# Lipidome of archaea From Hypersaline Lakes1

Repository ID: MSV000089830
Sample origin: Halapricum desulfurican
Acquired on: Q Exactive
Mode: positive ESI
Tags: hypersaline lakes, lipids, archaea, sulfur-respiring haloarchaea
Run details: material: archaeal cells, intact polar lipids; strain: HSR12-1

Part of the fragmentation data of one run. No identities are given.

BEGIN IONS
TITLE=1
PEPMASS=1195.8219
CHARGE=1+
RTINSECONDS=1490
98.9846 34
109.0288 20
127.0389 7
155.0105 15
173.0211 48
197.0211 3
225.0160 19
243.0268 7
263.0317 5
281.0419 8
299.0525 14
317.0633 100
479.1162 24
END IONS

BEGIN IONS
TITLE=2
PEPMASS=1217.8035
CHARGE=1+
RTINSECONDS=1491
98.0443 1
171.8292 1
176.9932 2
196.9245 2
207.8309 1
208.7739 1
213.7838 2
224.8844 1
262.8997 1
272.8356 2
286.7881 1
324.9418 2
486.8909 2
501.1005 3
697.7549 2
710.5391 3
901.7452 20
1063.8007 16
1067.0681 2
1125.7538 5
1217.8030 100
END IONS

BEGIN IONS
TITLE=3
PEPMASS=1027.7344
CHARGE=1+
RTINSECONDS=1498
82.9414 4
98.9843 21
100.9068 4
117.9250 4
155.0105 100
173.0211 29
185.0815 8
185.0998 9
185.1280 4
211.0369 32
229.0472 76
233.8279 4
234.9768 12
247.0578 75
291.0024 23
308.9256 4
309.0134 40
326.9281 6
365.0396 8
383.0508 40
401.0613 90
780.3613 5
1000.8020 5
END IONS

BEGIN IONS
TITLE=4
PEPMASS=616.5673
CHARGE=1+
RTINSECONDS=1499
57.0707 5
71.0863 4
85.1019 3
95.0862 4
97.1016 2
123.0806 15
141.0911 40
149.0601 6
163.1121 4
167.0697 3
219.1743 15
235.1685 11
393.3722 19
417.3368 2
473.3991 3
487.4516 12
529.4619 100
603.8652 2
END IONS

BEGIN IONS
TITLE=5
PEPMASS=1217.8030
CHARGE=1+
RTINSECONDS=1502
92.8759 2
185.0502 3
185.0647 3
185.0814 4
339.0458 3
386.8148 2
404.4536 2
426.8207 3
501.0970 2
557.4070 3
609.5714 2
638.4127 3
711.8442 2
781.4241 5
818.9046 3
873.4578 17
901.7532 14
1063.8024 11
1217.8037 100
END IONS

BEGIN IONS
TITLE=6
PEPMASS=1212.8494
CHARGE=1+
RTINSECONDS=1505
98.9846 23
109.0288 16
127.0393 5
155.0103 11
173.0212 41
225.0159 16
243.0257 6
263.0326 3
281.0412 7
299.0526 12
317.0634 100
335.0737 3
443.0959 2
479.1164 40
689.4263 7
END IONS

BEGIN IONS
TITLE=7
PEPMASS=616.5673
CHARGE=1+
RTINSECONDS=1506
57.0708 5
71.0862 3
80.0950 2
95.0863 5
97.1016 3
123.0809 11
141.0910 36
149.0598 4
167.0707 4
189.1458 2
219.1747 13
233.1882 3
235.1704 11
238.0467 3
259.9918 2
381.0193 2
393.3736 18
440.9706 3
487.4493 11
529.3835 5
529.4625 100
550.5369 3
END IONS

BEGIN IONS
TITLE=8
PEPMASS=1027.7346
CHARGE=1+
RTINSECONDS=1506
81.0714 4
98.9847 19
155.0105 100
173.0211 24
186.2291 10
188.9332 4
211.0369 25
229.0473 69
234.9774 11
247.0580 63
291.0026 21
309.0141 27
326.9323 5
365.0387 8
383.0500 25
401.0605 77
402.8629 4
711.6716 7
870.9026 4
END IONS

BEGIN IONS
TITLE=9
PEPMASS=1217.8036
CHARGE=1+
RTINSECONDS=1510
134.1580 1
176.9932 3
185.0419 2
185.0580 2
185.0793 1
339.0479 3
385.8651 1
497.3599 1
501.1034 3
557.3307 1
557.4026 7
599.3339 1
623.9917 1
719.4531 6
757.5091 1
781.4130 4
873.4567 22
901.7449 14
1063.7953 12
1217.8037 100
END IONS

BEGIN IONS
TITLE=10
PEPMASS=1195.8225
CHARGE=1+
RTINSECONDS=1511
85.0291 4
98.0005 2
98.9846 24
109.0290 17
113.0781 2
127.0392 4
155.0105 19
173.0213 51
185.1727 6
185.1899 3
225.0162 19
230.2364 2
243.0262 6
281.0405 5
299.0533 12
317.0631 100
479.1166 28
514.6216 2
540.2933 3
689.4243 3
811.3633 3
1193.2179 3
END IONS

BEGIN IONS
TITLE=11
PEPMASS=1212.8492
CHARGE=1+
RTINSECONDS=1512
98.9846 20
109.0288 16
127.0391 5
155.0103 11
173.0212 44
197.0206 2
225.0162 16
243.0266 6
263.0320 4
281.0418 5
299.0526 12
317.0634 100
335.0756 4
479.1162 35
689.4272 3
851.4667 2
END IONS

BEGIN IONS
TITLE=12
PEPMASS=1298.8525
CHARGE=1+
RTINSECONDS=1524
98.9846 42
109.0287 13
127.0390 6
145.0498 3
155.0104 12
173.0212 60
225.0163 13
243.0271 7
263.0320 3
281.0419 7
299.0535 10
317.0634 100
322.9833 7
335.0743 3
397.0203 38
443.0921 3
479.1161 57
559.0731 11
END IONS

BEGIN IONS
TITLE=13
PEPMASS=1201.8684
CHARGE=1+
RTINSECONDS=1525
98.9847 38
109.0287 21
127.0390 7
155.0106 14
173.0212 48
225.0158 22
243.0264 9
263.0327 3
281.0429 9
299.0527 13
317.0634 100
335.0718 2
479.1169 20
END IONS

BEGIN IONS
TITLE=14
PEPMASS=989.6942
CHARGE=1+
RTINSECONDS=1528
176.9935 2
184.9196 1
184.9350 2
184.9524 1
209.0187 5
256.9601 3
270.9747 9
288.9850 16
363.0222 21
457.3050 3
516.8182 1
523.3550 3
564.6868 1
643.3398 3
711.4011 5
741.7134 5
895.7151 2
957.6765 1
989.6953 100
END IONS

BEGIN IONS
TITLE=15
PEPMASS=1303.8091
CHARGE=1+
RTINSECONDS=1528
501.0971 2
907.7961 15
1069.8441 12
1131.7853 3
1223.8507 100
1224.8511 8
END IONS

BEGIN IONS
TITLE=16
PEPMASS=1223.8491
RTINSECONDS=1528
113.1109 2
176.9934 2
184.8733 2
184.8899 2
184.9131 2
249.9675 2
501.1027 3
710.5272 3
824.9498 2
907.7985 15
1069.8418 15
1131.8049 5
1223.8490 100
END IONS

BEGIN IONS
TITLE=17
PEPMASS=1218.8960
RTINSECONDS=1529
98.9846 24
109.0287 19
127.0392 5
155.0102 12
167.0219 2
173.0212 38
183.0057 3
186.1624 8
225.0160 16
243.0269 7
263.0317 6
281.0417 9
299.0526 11
317.0633 100
465.4908 2
479.1164 36
711.6268 2
881.1035 2
926.6315 2
END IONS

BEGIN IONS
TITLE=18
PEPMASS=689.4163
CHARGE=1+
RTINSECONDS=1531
98.9847 5
104.0810 4
113.0001 26
155.0103 38
155.1490 4
169.0263 100
173.0217 4
184.8901 6
187.0369 49
211.0367 7
229.0475 11
234.9758 7
248.9923 50
289.1039 5
291.0038 8
293.2573 4
305.0175 30
309.0143 9
323.0295 36
338.2964 3
341.0389 51
407.8805 4
554.9965 4
END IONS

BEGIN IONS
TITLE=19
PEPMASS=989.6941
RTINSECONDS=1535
176.9928 2
185.0910 1
185.1053 2
185.1282 1
209.0193 5
270.9745 10
288.9850 15
363.0219 26
375.9094 1
457.3103 3
523.3535 3
641.3207 2
643.3304 2
711.3998 6
727.7399 1
741.7090 3
895.7106 2
989.6939 100
END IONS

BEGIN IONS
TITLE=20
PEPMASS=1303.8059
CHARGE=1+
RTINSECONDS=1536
185.0289 3
185.0468 2
501.0974 2
907.7954 14
1069.8430 11
1131.7917 3
1223.8507 100
1224.8489 8
END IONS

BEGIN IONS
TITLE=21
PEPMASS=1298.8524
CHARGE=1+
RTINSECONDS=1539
98.9846 40
109.0288 13
127.0389 6
145.0495 3
155.0105 11
173.0212 60
225.0162 12
243.0261 7
263.0317 3
281.0420 6
299.0523 9
317.0635 100
322.9829 8
335.0735 3
397.0203 40
443.0931 3
479.1163 63
559.0735 11
END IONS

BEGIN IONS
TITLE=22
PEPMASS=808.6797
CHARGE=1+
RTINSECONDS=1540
57.0708 10
71.0865 10
85.1019 11
98.9846 11
155.0105 100
184.9401 3
184.9550 3
435.3237 91
711.8051 3
END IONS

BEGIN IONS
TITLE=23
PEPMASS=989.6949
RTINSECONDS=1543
137.1338 2
176.9934 2
190.2082 2
191.0075 2
209.0190 2
246.0715 2
270.9740 10
288.9850 16
291.2391 2
333.6761 2
363.0223 22
457.3062 3
523.3511 2
643.3391 3
711.3941 5
741.7108 3
757.8429 2
989.6957 100
END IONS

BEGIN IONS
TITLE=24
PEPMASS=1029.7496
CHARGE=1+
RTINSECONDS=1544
75.0450 3
79.9924 3
83.0859 4
85.1019 18
93.9558 3
98.9848 30
99.1176 4
111.1167 3
125.1326 4
153.1243 3
155.0106 100
169.1956 3
173.0211 27
211.0363 19
216.9653 4
218.1489 3
220.7857 4
229.0479 34
234.9768 50
247.0582 5
291.0032 38
309.0138 37
326.9358 4
435.3253 4
509.3587 10
527.3724 33
571.3122 4
589.3255 17
642.7092 4
663.3634 32
681.3752 77
693.3667 4
711.8036 4
973.2728 4
END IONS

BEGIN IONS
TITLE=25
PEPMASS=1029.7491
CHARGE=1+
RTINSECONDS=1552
83.0862 4
85.1019 18
97.1021 3
98.9847 26
99.1174 4
111.1173 2
139.1480 2
141.1657 2
155.0105 100
173.0212 31
211.0369 18
216.9667 5
229.0474 32
234.9767 43
247.0579 6
291.0034 28
309.0136 34
327.0241 2
435.3226 4
453.3340 4
491.3436 3
509.3605 11
527.3702 34
571.3146 5
589.3256 19
645.3535 3
663.3648 26
681.3751 65
END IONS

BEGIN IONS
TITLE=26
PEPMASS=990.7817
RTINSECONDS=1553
87.9923 25
94.9034 24
131.0889 26
142.9840 28
185.2159 36
185.2310 73
270.9753 46
288.9851 100
363.0211 56
482.2660 28
632.2813 28
833.8693 28
908.9926 30
END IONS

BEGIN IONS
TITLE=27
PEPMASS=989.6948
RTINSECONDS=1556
124.8601 2
150.1023 2
181.7968 2
185.0957 3
185.1098 5
185.1279 5
209.0184 4
243.8416 2
248.1923 3
248.7831 3
270.9763 10
288.9850 17
363.0227 13
393.1030 3
443.1051 2
457.3063 3
522.9950 3
523.3586 4
663.0508 3
677.6281 3
711.4017 3
957.6650 3
989.6950 100
END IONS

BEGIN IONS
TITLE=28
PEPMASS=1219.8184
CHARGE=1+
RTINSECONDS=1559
86.0150 1
187.7818 4
187.7951 2
355.0685 2
386.0566 1
465.2137 2
501.0974 4
903.7644 15
1065.8165 14
1127.7634 5
1219.8188 100
END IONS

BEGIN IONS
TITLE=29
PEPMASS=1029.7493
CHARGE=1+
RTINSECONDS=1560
85.1018 13
98.9845 29
99.1172 4
111.1173 3
113.1325 3
119.0763 3
155.0105 100
173.0211 27
185.0011 3
204.1347 3
211.0369 21
221.1847 3
226.8104 3
229.0470 33
231.9675 3
234.9767 45
247.0580 10
249.2688 3
291.0034 31
309.0140 25
326.9339 4
343.3296 3
345.2976 3
497.0116 3
509.3597 8
527.3727 23
579.4340 4
589.3255 11
593.5150 3
597.4494 6
663.3647 21
681.3735 47
710.5528 3
733.4396 7
751.4442 10
1026.8839 3
END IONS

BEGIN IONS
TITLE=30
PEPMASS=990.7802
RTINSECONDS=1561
270.9746 49
288.9858 100
363.0227 35
451.4861 12
457.3004 15
601.0673 14
602.5985 13
895.3611 14
END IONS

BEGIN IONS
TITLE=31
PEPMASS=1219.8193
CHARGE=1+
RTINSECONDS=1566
176.9926 1
339.0440 2
347.0954 1
501.0985 3
741.7087 1
903.7625 17
904.7639 1
945.7652 1
1047.7905 1
1065.8140 16
1066.8093 1
1127.7676 4
1145.7655 1
1219.8198 100
END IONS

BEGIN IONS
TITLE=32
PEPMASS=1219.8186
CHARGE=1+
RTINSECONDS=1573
141.0044 1
176.9928 2
185.0414 1
339.0452 1
501.0980 3
507.1401 1
903.7629 16
904.7653 1
946.9456 1
1058.5693 1
1065.8170 15
1066.7944 1
1127.7500 2
1219.8193 100
END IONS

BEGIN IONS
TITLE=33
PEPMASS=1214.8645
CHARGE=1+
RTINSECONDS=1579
98.9846 20
109.0287 18
127.0391 4
145.0498 2
155.0103 13
173.0213 39
186.2026 7
225.0161 16
243.0263 8
263.0308 3
281.0425 7
299.0536 13
317.0635 100
335.0736 2
479.0516 3
479.1173 37
END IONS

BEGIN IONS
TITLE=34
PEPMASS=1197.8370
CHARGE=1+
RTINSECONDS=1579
98.9846 27
109.0288 20
127.0390 3
155.0106 18
159.8152 2
173.0211 49
183.0057 3
184.9363 2
184.9520 3
197.0208 3
225.0162 21
243.0270 10
263.0317 4
281.0425 9
299.0530 15
317.0634 100
373.3774 2
384.0508 2
445.1496 2
479.1171 23
710.4366 3
872.0919 3
1106.3699 3
END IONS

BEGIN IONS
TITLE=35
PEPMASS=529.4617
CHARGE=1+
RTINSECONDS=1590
57.0708 12
62.9923 5
71.0282 5
71.0863 13
75.9988 4
161.0963 41
163.1119 7
184.8959 6
184.9156 13
203.1061 24
217.1582 9
219.1749 26
221.1169 9
235.1690 31
248.2452 5
259.1688 13
287.7233 6
343.7520 6
487.4484 15
529.4627 100
END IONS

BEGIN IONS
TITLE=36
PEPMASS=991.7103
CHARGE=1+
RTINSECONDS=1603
68.9158 1
89.0469 1
110.0777 1
121.1235 1
176.9930 2
185.0995 2
185.1187 2
209.0185 4
256.9596 2
270.9745 12
288.9851 18
289.0151 1
419.1997 1
443.3037 1
457.3077 3
525.3714 3
643.3354 18
713.4129 16
743.7283 3
823.6888 1
879.7204 1
991.7105 100
END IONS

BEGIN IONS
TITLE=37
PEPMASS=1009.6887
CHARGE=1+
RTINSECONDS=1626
77.8983 1
185.2303 2
195.9072 1
248.9242 1
266.9357 2
286.9401 1
304.9499 18
304.9815 1
322.9608 11
406.7175 1
475.3906 1
654.7944 1
742.6058 1
877.2467 1
909.4252 1
912.1898 1
917.7076 1
953.6670 1
1009.6910 100
END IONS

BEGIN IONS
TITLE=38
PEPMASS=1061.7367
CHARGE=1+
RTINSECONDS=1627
187.8537 14
187.8726 11
187.8864 6
281.0798 4
338.8661 4
355.2873 7
530.6540 4
549.7300 4
577.4333 4
691.5090 5
691.6271 76
709.6381 24
751.6516 8
763.6420 5
793.6564 32
805.6444 4
835.6680 28
853.6786 48
912.1743 4
925.6946 7
1015.7399 29
1061.7507 100
END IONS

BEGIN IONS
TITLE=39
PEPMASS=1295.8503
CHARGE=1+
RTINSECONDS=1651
98.9848 3
109.0290 9
113.0001 24
127.0390 7
155.0105 12
169.0263 35
187.0370 41
216.9665 3
225.0159 2
230.9821 6
234.9774 8
243.0261 3
248.9924 100
267.0036 11
281.0416 5
357.0141 5
361.0085 3
375.0257 11
392.9856 3
393.0349 36
411.0452 51
573.0988 22
END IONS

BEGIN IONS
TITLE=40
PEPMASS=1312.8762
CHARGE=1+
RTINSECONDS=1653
98.9849 4
109.0286 9
113.0002 20
155.0105 13
169.0263 28
185.8170 6
185.8341 12
187.0369 48
191.0780 3
196.9545 3
230.9842 4
234.9771 7
248.9923 100
267.0030 9
267.3319 4
299.6837 4
357.0144 6
375.0233 9
393.0350 39
411.0450 51
573.0970 33
599.2367 4
618.6014 4
694.1169 4
711.7233 6
1092.1278 6
1095.2209 5
END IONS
